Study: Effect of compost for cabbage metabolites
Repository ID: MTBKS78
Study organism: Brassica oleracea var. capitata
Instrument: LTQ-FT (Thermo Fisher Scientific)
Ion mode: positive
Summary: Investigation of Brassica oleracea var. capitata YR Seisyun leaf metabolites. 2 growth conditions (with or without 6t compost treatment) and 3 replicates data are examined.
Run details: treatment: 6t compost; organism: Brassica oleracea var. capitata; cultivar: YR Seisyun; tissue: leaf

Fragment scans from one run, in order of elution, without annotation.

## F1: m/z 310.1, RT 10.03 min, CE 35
162.1|5.5
164.1|25.3
179.1|14.7
180.3|15.3
181.1|100.0
235.0|20.4
282.0|4.6
292.1|8.2

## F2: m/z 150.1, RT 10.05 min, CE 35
104.2|31.2
133.0|100.0

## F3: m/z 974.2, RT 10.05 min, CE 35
308.2|100.0
614.5|34.6
615.2|10.7

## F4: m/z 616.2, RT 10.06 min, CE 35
180.2|44.3
308.2|100.0
309.2|50.8
376.2|36.9
395.7|40.2
450.4|53.0
487.2|34.5
556.2|62.2
581.3|39.4
598.2|62.3

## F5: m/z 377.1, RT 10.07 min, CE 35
308.0|32.3
309.0|100.0

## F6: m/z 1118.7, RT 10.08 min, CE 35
667.6|100.0

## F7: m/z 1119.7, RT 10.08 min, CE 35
1006.7|100.0

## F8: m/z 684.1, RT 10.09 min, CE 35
251.1|14.9
428.4|13.0
429.1|69.2
475.1|100.0
491.9|19.9
555.3|12.2
609.0|13.4
615.7|11.7
639.9|38.2
657.2|11.9

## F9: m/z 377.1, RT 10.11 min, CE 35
308.0|32.5
309.0|100.0

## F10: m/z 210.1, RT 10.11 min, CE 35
175.1|6.1
192.9|100.0

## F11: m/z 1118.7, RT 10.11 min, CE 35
391.3|100.0
1100.5|49.5

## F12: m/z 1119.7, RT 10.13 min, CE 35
834.1|100.0

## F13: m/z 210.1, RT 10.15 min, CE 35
175.0|5.5
192.9|100.0

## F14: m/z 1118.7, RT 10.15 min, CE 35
939.0|100.0

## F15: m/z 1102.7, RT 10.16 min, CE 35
485.3|21.2
486.3|15.4
647.2|27.6
648.2|23.5
665.3|100.0
666.3|71.4
892.4|11.3
1044.4|17.1
1083.5|13.3
1084.6|32.0

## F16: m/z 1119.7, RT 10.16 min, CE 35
1060.8|20.8
1075.1|100.0

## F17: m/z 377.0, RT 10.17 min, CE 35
308.0|30.4
309.0|100.0

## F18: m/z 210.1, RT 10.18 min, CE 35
175.0|5.4
193.0|100.0

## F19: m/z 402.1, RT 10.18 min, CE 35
176.3|23.2
288.0|13.1
295.8|22.1
302.4|24.4
339.7|71.5
357.9|27.9
359.3|23.2
383.9|100.0
386.3|70.9
387.3|40.6

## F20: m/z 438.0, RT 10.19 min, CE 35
393.9|100.0
419.9|6.3

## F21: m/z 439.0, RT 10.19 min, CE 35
304.9|4.3
332.9|8.4
376.9|5.9
394.0|5.2
394.9|18.9
402.9|10.8
420.9|100.0

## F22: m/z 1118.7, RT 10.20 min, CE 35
1092.0|100.0

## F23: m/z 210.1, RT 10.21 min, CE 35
175.0|6.0
192.9|100.0

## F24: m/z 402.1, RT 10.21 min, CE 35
180.1|43.5
231.0|14.6
253.1|31.7
287.2|24.8
288.2|33.4
312.2|85.2
326.2|20.0
340.3|100.0
384.5|38.4
387.1|29.6

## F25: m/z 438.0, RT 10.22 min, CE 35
393.9|100.0
420.0|5.8

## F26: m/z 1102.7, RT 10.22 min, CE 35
485.3|17.4
486.3|16.5
607.3|12.6
647.3|26.0
648.3|17.8
665.3|100.0
666.3|49.0
1043.4|12.5
1083.6|16.3
1084.7|26.6

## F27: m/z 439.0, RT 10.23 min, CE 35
305.0|3.9
333.0|7.8
377.0|6.4
394.0|5.8
395.0|19.1
402.9|10.9
420.9|100.0

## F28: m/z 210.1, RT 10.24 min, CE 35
175.0|5.6
192.9|100.0

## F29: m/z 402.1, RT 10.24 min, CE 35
135.1|36.3
140.2|31.8
177.1|18.7
241.1|16.3
268.0|24.0
281.1|42.5
288.4|100.0
358.0|84.4

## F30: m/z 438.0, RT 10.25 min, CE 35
394.0|100.0
419.9|6.1

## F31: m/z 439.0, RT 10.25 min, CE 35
305.1|3.2
332.9|8.4
376.9|4.6
395.0|20.1
402.9|9.4
420.9|100.0

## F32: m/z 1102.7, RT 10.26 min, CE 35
485.3|23.6
486.3|21.6
647.3|28.2
648.3|25.2
665.3|100.0
666.3|85.6
892.4|11.4
1044.4|26.5
1083.6|14.9
1084.5|38.2

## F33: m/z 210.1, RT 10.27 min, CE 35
174.9|6.6
192.9|100.0

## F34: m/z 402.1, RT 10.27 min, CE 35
175.3|15.3
195.0|28.3
240.5|21.1
285.0|32.0
286.9|15.8
359.4|28.4
364.8|31.1
374.3|74.1
384.2|100.0
387.2|23.5

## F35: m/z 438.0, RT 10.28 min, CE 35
394.0|100.0
419.9|6.6

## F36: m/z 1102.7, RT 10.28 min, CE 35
485.3|16.8
486.3|17.1
647.3|32.4
648.4|14.8
665.3|100.0
666.3|52.9
1043.5|11.5
1044.4|13.2
1083.6|19.2
1084.6|29.5

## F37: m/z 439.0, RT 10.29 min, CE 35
305.1|3.5
315.0|3.4
333.0|8.1
376.9|6.1
395.0|19.2
402.9|9.9
420.9|100.0

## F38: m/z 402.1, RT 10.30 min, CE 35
190.0|100.0
295.5|14.5
317.1|38.8
322.1|68.5
355.2|34.6
374.1|72.0
384.1|89.6

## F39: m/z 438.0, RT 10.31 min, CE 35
393.9|100.0
419.9|6.8

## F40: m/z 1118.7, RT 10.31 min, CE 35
970.7|100.0

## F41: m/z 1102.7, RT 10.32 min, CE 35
485.3|22.8
486.2|15.7
647.2|35.0
648.3|19.3
665.3|100.0
666.3|57.5
1043.4|10.0
1044.4|15.1
1083.6|22.2
1084.6|26.8

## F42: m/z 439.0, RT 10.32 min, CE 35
305.0|3.5
333.0|8.6
376.9|4.9
395.1|19.9
402.9|10.1
420.9|100.0

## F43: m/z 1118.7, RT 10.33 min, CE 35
608.4|100.0
1100.8|57.0

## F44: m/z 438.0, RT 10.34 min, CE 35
393.9|100.0
419.9|6.6

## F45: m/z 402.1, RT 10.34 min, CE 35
240.1|64.5
252.1|81.8
301.2|38.2
330.2|22.2
355.1|27.1
357.1|100.0
363.3|27.1
369.3|70.2
383.0|58.1
400.4|65.1

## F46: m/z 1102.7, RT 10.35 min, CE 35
485.3|21.5
486.3|14.3
647.3|33.6
648.4|25.2
665.3|100.0
666.2|72.2
892.5|12.6
1044.4|22.1
1083.6|13.3
1084.6|46.5

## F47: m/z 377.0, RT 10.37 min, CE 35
308.0|31.4
309.0|100.0

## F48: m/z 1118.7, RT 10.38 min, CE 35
486.2|54.9
501.9|100.0
961.5|29.8
1019.9|36.3
1100.8|56.9

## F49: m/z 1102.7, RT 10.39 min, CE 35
485.3|27.9
486.2|20.5
607.3|13.5
647.2|24.2
648.2|32.3
665.2|100.0
666.3|85.7
1044.5|24.0
1084.0|14.5
1084.7|42.4

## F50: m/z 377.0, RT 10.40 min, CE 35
308.0|29.9
309.0|100.0

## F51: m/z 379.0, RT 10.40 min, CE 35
310.0|34.6
311.0|100.0

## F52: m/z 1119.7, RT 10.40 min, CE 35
738.7|44.1
910.7|100.0

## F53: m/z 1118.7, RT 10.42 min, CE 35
502.4|100.0

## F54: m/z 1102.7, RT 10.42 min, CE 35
485.3|26.2
486.3|18.6
647.3|24.4
648.3|28.4
665.2|82.9
666.3|100.0
892.4|13.9
1043.7|12.1
1044.4|24.8
1084.5|52.4

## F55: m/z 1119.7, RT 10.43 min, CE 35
682.1|65.7
848.7|100.0
1008.3|20.5
1075.8|75.4

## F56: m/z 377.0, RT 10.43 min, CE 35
308.0|30.3
309.0|100.0

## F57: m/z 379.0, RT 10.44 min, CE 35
310.1|34.9
311.0|100.0

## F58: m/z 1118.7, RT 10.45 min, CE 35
753.5|100.0

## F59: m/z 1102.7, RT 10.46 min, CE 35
485.4|22.7
486.3|15.3
647.2|25.3
648.3|23.3
665.2|100.0
666.3|75.8
1043.4|11.5
1044.4|24.8
1083.6|12.9
1084.6|34.0

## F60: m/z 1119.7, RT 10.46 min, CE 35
499.6|100.0

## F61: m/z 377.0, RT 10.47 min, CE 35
308.0|31.6
309.0|100.0

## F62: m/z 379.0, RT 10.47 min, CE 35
310.0|33.2
311.0|100.0

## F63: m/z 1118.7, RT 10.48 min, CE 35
1060.2|100.0
1060.8|59.6

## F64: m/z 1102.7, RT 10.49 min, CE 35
485.3|18.2
486.3|17.1
607.2|10.2
647.3|33.1
648.4|21.6
665.2|100.0
666.4|57.1
1044.3|14.7
1083.6|15.9
1084.7|30.0

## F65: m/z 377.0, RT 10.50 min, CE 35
308.0|35.2
309.0|100.0

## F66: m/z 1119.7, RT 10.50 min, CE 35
1075.8|100.0
1101.0|85.3

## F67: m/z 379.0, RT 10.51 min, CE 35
310.0|32.6
311.0|100.0

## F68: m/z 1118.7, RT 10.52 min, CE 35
833.7|100.0

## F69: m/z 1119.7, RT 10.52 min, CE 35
988.0|100.0
1091.6|54.6

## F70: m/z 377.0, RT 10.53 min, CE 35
308.0|30.3
309.0|100.0

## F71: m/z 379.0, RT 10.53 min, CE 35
310.1|39.2
311.0|100.0

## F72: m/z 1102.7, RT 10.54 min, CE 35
485.3|21.7
486.3|16.1
647.3|29.9
648.3|31.1
665.2|100.0
666.3|98.7
892.3|20.4
1044.5|29.2
1083.5|9.5
1084.6|42.5

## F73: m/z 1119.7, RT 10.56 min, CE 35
587.3|100.0
666.5|17.7
1101.3|52.9

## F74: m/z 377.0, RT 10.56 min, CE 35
308.0|30.8
309.0|100.0

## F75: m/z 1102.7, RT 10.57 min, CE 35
485.3|18.4
486.3|17.5
647.4|23.5
648.4|25.7
665.3|88.1
666.3|100.0
971.4|10.9
1044.5|26.0
1084.0|14.8
1084.7|44.6

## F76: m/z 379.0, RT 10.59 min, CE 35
310.1|39.4
311.0|100.0

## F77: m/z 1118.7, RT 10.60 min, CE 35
613.1|57.7
1008.7|100.0
1014.5|58.9

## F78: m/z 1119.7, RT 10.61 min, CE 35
909.2|49.3
947.6|100.0

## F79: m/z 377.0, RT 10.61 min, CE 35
308.0|29.3
309.0|100.0

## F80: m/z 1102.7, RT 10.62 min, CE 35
485.3|20.6
486.3|14.5
647.2|34.3
648.3|19.6
665.3|100.0
666.3|56.8
892.5|11.7
1044.4|13.7
1083.5|20.2
1084.6|30.6

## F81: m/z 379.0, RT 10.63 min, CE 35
309.9|30.5
311.0|100.0

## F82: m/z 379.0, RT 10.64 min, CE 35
310.1|39.6
311.0|100.0

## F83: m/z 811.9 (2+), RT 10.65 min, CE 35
666.3|12.2
680.3|50.9
681.0|22.0
722.9|13.3
736.8|100.0
737.5|50.7
788.6|27.3
793.7|9.5
802.1|9.6
1165.6|20.5

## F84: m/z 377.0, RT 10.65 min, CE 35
308.0|29.7
309.0|100.0

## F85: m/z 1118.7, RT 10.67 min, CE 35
1102.5|100.0

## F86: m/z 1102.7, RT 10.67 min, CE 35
485.3|29.9
486.3|18.5
647.2|32.2
648.3|24.9
665.3|90.5
666.4|100.0
892.4|11.9
971.4|13.0
1044.3|31.6
1084.5|45.8

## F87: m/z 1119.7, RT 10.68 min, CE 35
782.8|100.0

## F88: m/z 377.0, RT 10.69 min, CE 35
308.0|32.6
309.0|100.0

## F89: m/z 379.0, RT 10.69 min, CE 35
310.0|31.2
310.9|100.0

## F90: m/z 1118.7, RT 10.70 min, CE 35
668.4|100.0
728.2|46.9
1090.7|60.4

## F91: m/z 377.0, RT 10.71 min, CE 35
308.1|32.6
309.0|100.0

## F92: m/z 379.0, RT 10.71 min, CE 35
310.1|40.6
311.0|100.0

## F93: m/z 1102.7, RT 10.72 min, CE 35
485.3|19.3
486.2|15.1
647.3|32.3
648.3|14.2
665.3|100.0
666.3|66.0
1043.4|13.3
1044.4|18.3
1083.6|22.1
1084.6|32.2

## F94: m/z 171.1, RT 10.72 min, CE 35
72.2|11.9
89.1|100.0
135.2|4.2
139.0|7.3
153.0|39.3
154.1|3.9

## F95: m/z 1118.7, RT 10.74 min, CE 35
860.4|100.0

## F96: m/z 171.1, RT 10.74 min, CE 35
72.1|10.4
89.1|100.0
125.2|4.6
135.2|5.7
139.2|7.0
153.1|58.8
154.1|3.5

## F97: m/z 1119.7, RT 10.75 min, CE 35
412.1|48.2
1006.5|100.0

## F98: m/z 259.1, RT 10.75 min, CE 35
130.0|100.0

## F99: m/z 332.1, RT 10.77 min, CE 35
152.2|7.3
170.1|8.1
314.1|100.0

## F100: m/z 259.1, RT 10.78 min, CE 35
130.0|100.0

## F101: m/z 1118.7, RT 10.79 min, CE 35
329.0|100.0

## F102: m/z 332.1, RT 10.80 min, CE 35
152.1|7.9
170.1|6.9
314.1|100.0

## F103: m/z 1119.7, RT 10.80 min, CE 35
1063.7|49.9
1087.4|100.0
1101.3|19.9

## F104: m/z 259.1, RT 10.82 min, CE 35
130.1|100.0

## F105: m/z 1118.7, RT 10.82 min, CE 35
502.0|100.0
1006.9|64.5

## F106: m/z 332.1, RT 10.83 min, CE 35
152.1|8.0
170.2|9.7
314.1|100.0

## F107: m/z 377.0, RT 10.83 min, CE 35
308.0|31.4
309.0|100.0

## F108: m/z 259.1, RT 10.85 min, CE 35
130.1|100.0

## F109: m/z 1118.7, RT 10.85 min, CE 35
611.2|43.3
649.1|100.0
1055.6|29.2

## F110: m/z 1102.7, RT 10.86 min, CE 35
485.3|20.3
486.2|13.5
647.3|23.5
648.3|21.6
665.3|100.0
666.3|68.8
892.4|16.5
1044.5|21.3
1083.7|19.4
1084.6|31.4

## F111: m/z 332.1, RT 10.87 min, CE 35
152.2|7.1
170.1|8.1
314.1|100.0

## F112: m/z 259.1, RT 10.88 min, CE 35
130.1|100.0

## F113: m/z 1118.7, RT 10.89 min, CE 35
962.6|65.0
1044.2|68.8
1100.2|100.0

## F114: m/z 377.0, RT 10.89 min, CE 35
308.0|34.0
309.0|100.0

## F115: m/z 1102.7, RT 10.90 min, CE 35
485.3|16.1
486.4|12.8
607.2|9.8
647.2|23.3
648.3|19.9
665.2|70.0
666.3|100.0
1043.8|10.1
1044.5|17.2
1084.6|42.4

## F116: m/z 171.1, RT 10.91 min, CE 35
72.1|12.4
89.1|100.0
125.1|3.3
135.3|6.8
139.1|10.5
153.1|43.3
154.3|4.1

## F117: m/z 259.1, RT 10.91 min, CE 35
130.0|100.0

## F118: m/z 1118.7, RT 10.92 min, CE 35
609.2|100.0
